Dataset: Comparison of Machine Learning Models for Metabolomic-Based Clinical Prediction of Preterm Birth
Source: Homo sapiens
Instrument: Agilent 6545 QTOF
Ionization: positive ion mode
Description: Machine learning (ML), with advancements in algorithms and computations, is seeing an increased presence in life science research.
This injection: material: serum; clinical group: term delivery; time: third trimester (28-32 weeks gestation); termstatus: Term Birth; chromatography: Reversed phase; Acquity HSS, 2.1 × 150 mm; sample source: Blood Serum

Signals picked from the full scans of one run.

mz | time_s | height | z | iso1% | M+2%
265.176 | 451 | 1.1e3 | - | - | -
261.169 | 451 | 7.9e2 | - | - | -
295.187 | 452 | 2.2e3 | - | - | -
163.112 | 452 | 1.1e3 | - | - | -
233.106 | 452 | 1.8e3 | - | - | -
403.229 | 452 | 6.6e2 | 1 | 41 | -
179.104 | 452 | 6.2e2 | - | - | -
211.131 | 452 | 2.1e3 | - | - | -
288.289 | 453 | 7.4e2 | - | - | -
321.164 | 453 | 1.6e3 | 2 | 28 | -
484.793 | 453 | 1.0e3 | - | - | -
206.151 | 453 | 8.4e2 | - | - | -
288.253 | 453 | 1.6e3 | 1 | 23 | -
244.263 | 453 | 8.7e2 | - | - | -
492.179 | 453 | 6.1e2 | - | - | -
462.780 | 454 | 1.4e3 | - | - | -
309.142 | 454 | 8.1e2 | - | - | -
367.210 | 454 | 3.5e3 | 1 | 21 | -
295.150 | 454 | 1.5e3 | - | - | -
212.088 | 454 | 1.2e3 | 2 | 26 | -
402.247 | 454 | 8.9e2 | - | - | -
272.258 | 454 | 7.2e2 | - | - | -
393.187 | 454 | 4.4e3 | 1 | 21 | -
550.331 | 454 | 1.2e3 | 2 | 70 | -
451.228 | 454 | 1.1e3 | 1 | 26 | -
232.601 | 454 | 9.6e2 | - | - | -
572.343 | 454 | 9.1e2 | 2 | 67 | -
469.173 | 454 | 6.1e2 | - | - | -
440.265 | 455 | 2.6e3 | 2 | 45 | -
484.292 | 455 | 2.3e3 | 1 | 18 | -
418.252 | 455 | 2.2e3 | 2 | 47 | -
506.305 | 455 | 1.8e3 | 2 | 55 | -
528.318 | 455 | 1.8e3 | 2 | 54 | -
681.437 | 455 | 1.3e3 | 1 | 36 | -
410.289 | 455 | 9.0e2 | - | - | -
219.135 | 455 | 8.4e2 | - | - | -
259.093 | 455 | 3.0e3 | 1 | 15 | -
462.279 | 455 | 2.5e3 | 1 | 17 | -
396.239 | 455 | 2.0e3 | - | - | -
725.464 | 455 | 1.1e3 | 1 | 34 | -
361.197 | 455 | 9.0e2 | - | - | -
302.214 | 456 | 2.3e3 | 1 | 18 | -
769.490 | 456 | 7.9e2 | 1 | 39 | -
374.226 | 456 | 1.1e3 | - | - | -
637.411 | 456 | 1.0e3 | 1 | 37 | -
594.357 | 456 | 6.7e2 | 2 | 67 | -
451.287 | 456 | 6.2e2 | - | - | -
148.562 | 456 | 9.6e2 | - | - | -
199.132 | 456 | 8.7e2 | - | - | -
136.059 | 456 | 6.9e2 | - | - | -
396.741 | 457 | 1.0e3 | - | - | -
405.250 | 457 | 9.9e2 | - | - | -
593.385 | 457 | 6.4e2 | - | - | -
239.125 | 457 | 3.3e3 | 1 | 12 | -
457.203 | 457 | 7.1e2 | - | - | -
239.161 | 457 | 6.0e2 | - | - | -
185.154 | 458 | 8.6e2 | - | - | -
335.181 | 459 | 1.3e3 | - | - | -
172.169 | 459 | 1.4e3 | - | - | -
409.215 | 459 | 1.3e3 | - | - | -
133.557 | 459 | 8.9e2 | - | - | -
345.202 | 459 | 1.3e3 | 1 | 26 | -
288.289 | 460 | 2.7e3 | 1 | 22 | -
395.202 | 460 | 9.6e2 | - | - | -
122.096 | 460 | 7.7e2 | - | - | -
249.109 | 460 | 7.7e2 | - | - | -
409.182 | 460 | 9.4e2 | - | - | -
98.096 | 460 | 2.3e3 | - | - | -
244.263 | 461 | 3.2e3 | 1 | 15 | -
329.133 | 461 | 7.6e2 | - | - | -
178.068 | 461 | 6.8e2 | - | - | -
277.140 | 461 | 3.6e3 | 1 | 13 | -
267.157 | 461 | 2.6e3 | 1 | 18 | -
182.575 | 461 | 2.5e3 | - | - | -
203.088 | 461 | 7.3e2 | - | - | -
289.141 | 462 | 1.9e3 | 1 | 18 | -
315.215 | 462 | 1.9e3 | 1 | 20 | -
61.007 | 462 | 8.5e2 | - | - | -
349.161 | 462 | 6.1e2 | - | - | -
203.104 | 462 | 2.0e3 | - | - | -
181.122 | 462 | 1.1e3 | - | - | -
206.117 | 463 | 2.8e3 | - | - | -
268.188 | 463 | 2.8e3 | - | - | -
231.062 | 463 | 2.1e3 | - | - | -
519.291 | 463 | 1.4e3 | 1 | 27 | -
343.294 | 463 | 1.0e3 | - | - | -
241.177 | 463 | 8.3e2 | - | - | -
253.140 | 463 | 2.2e3 | 1 | 16 | -
297.130 | 463 | 1.6e3 | - | - | -
288.645 | 463 | 8.3e2 | - | - | -
541.272 | 463 | 6.5e2 | - | - | -
163.038 | 464 | 8.4e2 | - | - | -
423.197 | 464 | 1.3e3 | 1 | 25 | -
355.171 | 464 | 8.7e2 | - | - | -
237.145 | 465 | 2.1e3 | 1 | 17 | -
289.200 | 465 | 2.1e3 | 1 | 15 | -
471.218 | 465 | 1.1e3 | - | - | -
271.189 | 465 | 2.2e3 | 1 | 17 | -
180.101 | 465 | 7.3e2 | - | - | -
184.591 | 465 | 1.1e3 | - | - | -
375.213 | 465 | 6.4e2 | - | - | -
304.284 | 466 | 4.8e3 | 1 | 16 | -
329.194 | 466 | 8.8e2 | - | - | -
347.144 | 466 | 7.2e2 | - | - | -
302.268 | 467 | 1.2e3 | - | - | -
323.181 | 467 | 6.3e2 | - | - | -
333.165 | 468 | 8.0e2 | - | - | -
363.213 | 468 | 7.0e2 | - | - | -
316.187 | 468 | 6.7e2 | - | - | -
288.289 | 468 | 1.2e3 | - | - | -
132.004 | 469 | 1.6e3 | - | - | -
172.169 | 469 | 2.2e3 | 1 | 13 | -
235.130 | 469 | 1.6e3 | - | - | -
147.030 | 469 | 8.7e2 | - | - | -
89.507 | 470 | 2.1e3 | - | - | -
281.172 | 470 | 1.9e3 | 1 | 17 | -
242.284 | 470 | 1.4e3 | - | - | -
283.151 | 470 | 1.4e3 | - | - | -
405.187 | 470 | 3.1e3 | 1 | 22 | -
68.993 | 470 | 1.3e3 | - | - | -
313.161 | 470 | 1.3e3 | - | - | -
313.197 | 470 | 6.5e2 | - | - | -
244.263 | 471 | 3.2e3 | 1 | 17 | -
391.208 | 471 | 9.5e2 | - | - | -
250.113 | 471 | 7.5e2 | - | - | -
180.136 | 471 | 2.8e3 | - | - | -
483.255 | 471 | 2.5e3 | 1 | 22 | -
359.181 | 471 | 1.9e3 | - | - | -
128.951 | 471 | 1.6e3 | - | - | -
209.114 | 471 | 1.2e3 | - | - | -
351.214 | 471 | 6.8e2 | - | - | -
251.124 | 472 | 3.5e3 | 1 | 12 | -
119.067 | 472 | 7.0e2 | - | - | -
253.177 | 472 | 3.5e3 | 1 | 13 | -
247.166 | 472 | 1.4e3 | - | - | -
393.186 | 472 | 1.2e3 | - | - | -
200.164 | 472 | 9.3e2 | - | - | -
411.198 | 473 | 1.0e3 | - | - | -
304.284 | 473 | 2.9e3 | 1 | 16 | -
601.365 | 473 | 9.1e2 | 2 | 52 | -
293.135 | 473 | 1.1e3 | - | - | -
557.339 | 474 | 1.7e3 | 2 | 44 | -
579.363 | 474 | 1.5e3 | - | - | -
579.853 | 474 | 7.8e2 | - | - | -
491.313 | 474 | 3.3e3 | 1 | 22 | -
403.265 | 474 | 4.2e3 | 1 | 22 | -
535.338 | 474 | 2.5e3 | - | - | -
322.200 | 475 | 1.8e3 | 1 | 23 | -
535.828 | 475 | 9.2e2 | - | - | -
344.182 | 475 | 6.5e2 | - | - | -
447.289 | 475 | 4.1e3 | 1 | 24 | -
357.166 | 475 | 1.1e3 | - | - | -
341.192 | 475 | 6.2e2 | - | - | -
513.313 | 475 | 2.0e3 | 2 | 49 | -
226.120 | 475 | 8.6e2 | - | - | -
583.253 | 476 | 1.6e3 | 1 | 31 | -
295.151 | 476 | 2.3e3 | 1 | 15 | -
491.801 | 476 | 1.0e3 | - | - | -
238.179 | 476 | 1.1e3 | - | - | -
623.390 | 476 | 9.0e2 | - | - | -
160.956 | 476 | 7.2e2 | - | - | -
219.047 | 477 | 2.9e3 | 1 | 13 | -
302.999 | 477 | 2.5e3 | 1 | 14 | -
150.513 | 477 | 1.2e3 | - | - | -
319.989 | 477 | 8.1e2 | - | - | -
633.254 | 477 | 6.4e2 | - | - | -
413.136 | 477 | 6.3e2 | - | - | -
347.040 | 477 | 3.4e3 | 2 | 34 | -
150.016 | 477 | 2.9e3 | - | - | -
178.013 | 477 | 2.5e3 | 2 | 25 | -
180.963 | 477 | 2.2e3 | - | - | -
359.239 | 477 | 2.0e3 | 1 | 19 | -
315.213 | 477 | 2.0e3 | 1 | 18 | -
129.001 | 477 | 1.6e3 | - | - | -
328.151 | 477 | 1.5e3 | - | - | -
158.519 | 477 | 1.4e3 | 2 | 31 | -
459.068 | 477 | 1.2e3 | - | - | -
175.024 | 477 | 1.2e3 | - | - | -
180.012 | 477 | 1.1e3 | - | - | -
162.038 | 477 | 1.1e3 | - | - | -
239.020 | 477 | 8.3e2 | - | - | -
226.070 | 477 | 7.1e2 | - | - | -
125.005 | 477 | 6.4e2 | - | - | -
266.519 | 477 | 6.2e2 | - | - | -
179.014 | 478 | 2.5e3 | 2 | 32 | -
339.176 | 478 | 1.4e3 | - | - | -
447.775 | 478 | 9.9e2 | - | - | -
259.533 | 478 | 9.2e2 | - | - | -
171.027 | 478 | 8.9e2 | - | - | -
236.073 | 478 | 6.8e2 | - | - | -
345.202 | 478 | 2.0e3 | 1 | 21 | -
249.109 | 478 | 4.8e3 | - | - | -
302.268 | 478 | 2.6e3 | 1 | 19 | -
321.107 | 479 | 8.7e2 | 2 | 46 | -
375.213 | 479 | 8.2e2 | - | - | -
289.176 | 479 | 7.4e2 | - | - | -
469.286 | 479 | 2.1e3 | 2 | 50 | -
402.247 | 479 | 7.9e2 | - | - | -
292.188 | 479 | 7.1e2 | - | - | -
385.221 | 479 | 4.3e3 | 1 | 16 | -
